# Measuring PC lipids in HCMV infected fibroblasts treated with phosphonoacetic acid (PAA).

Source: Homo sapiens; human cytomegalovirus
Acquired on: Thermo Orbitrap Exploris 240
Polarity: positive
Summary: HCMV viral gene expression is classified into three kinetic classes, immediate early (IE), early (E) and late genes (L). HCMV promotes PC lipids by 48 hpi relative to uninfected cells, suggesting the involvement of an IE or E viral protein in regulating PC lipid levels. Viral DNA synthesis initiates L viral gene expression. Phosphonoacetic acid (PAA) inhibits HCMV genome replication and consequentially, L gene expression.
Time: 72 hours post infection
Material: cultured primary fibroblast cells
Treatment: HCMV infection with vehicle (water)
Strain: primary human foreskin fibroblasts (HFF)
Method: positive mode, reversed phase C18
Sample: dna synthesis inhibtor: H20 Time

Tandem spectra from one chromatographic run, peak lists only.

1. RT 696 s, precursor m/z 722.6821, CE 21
mz,intensity
89.0940,6
102.1277,59
283.9518,7
386.3772,8
495.2656,32
523.9621,7
551.3289,77
607.3898,89
608.3936,16
663.4534,100
664.4581,12

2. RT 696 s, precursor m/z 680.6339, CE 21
mz,intensity
88.1122,100
99.8662,26
196.2528,28
198.9690,23
575.3483,25
584.2122,27
663.4548,37

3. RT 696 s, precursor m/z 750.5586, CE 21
mz,intensity
88.1120,100
607.3885,2
663.4526,2
750.5583,59

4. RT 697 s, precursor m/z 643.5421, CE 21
mz,intensity
210.8918,1
213.9689,1
275.1982,12
345.1228,1
369.3522,1
378.8677,1
382.1615,1
643.5419,100

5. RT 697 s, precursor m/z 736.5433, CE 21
mz,intensity
140.0560,3
151.1201,3
154.0942,3
181.9358,3
341.2916,3
394.7583,3
551.3276,10
607.3910,9
637.6868,3
663.4525,11
736.5414,100

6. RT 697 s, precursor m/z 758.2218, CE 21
mz,intensity
149.0448,8
184.0736,6
221.0846,9
239.0943,3
281.0514,15
299.0612,26
341.0189,8
355.0709,7
359.0286,13
415.0361,10
429.0888,16
503.1057,10
627.1108,3
758.2216,100

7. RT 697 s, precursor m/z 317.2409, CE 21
mz,intensity
102.1276,100
141.0410,7
235.0573,7

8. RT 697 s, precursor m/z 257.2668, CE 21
mz,intensity
52.9819,1
174.8080,1
194.0092,1
195.0129,2
196.0046,1
257.2668,100

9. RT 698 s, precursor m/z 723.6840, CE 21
mz,intensity
102.1277,73
104.8488,18
106.9083,18
218.1608,17
424.9609,16
439.2894,17
496.2709,38
524.5804,17
532.7197,18
551.3279,26
552.3314,72
599.0757,16
608.3950,77
664.4559,100

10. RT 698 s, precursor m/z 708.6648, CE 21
mz,intensity
88.1122,100
92.9885,32
96.9159,35
102.1277,39
104.0572,34
350.7775,34
367.3734,34
496.0174,38
604.4445,32

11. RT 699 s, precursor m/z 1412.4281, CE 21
mz,intensity
175.6202,86
178.4968,77
258.6155,83
269.1141,82
698.7819,100
864.1666,88

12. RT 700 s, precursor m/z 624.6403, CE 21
mz,intensity
80.9480,7
82.9950,6
88.1120,100
183.9639,6
225.0432,9
295.1036,8
369.1220,7
513.2553,12
565.5645,20
594.3314,6
624.6345,49
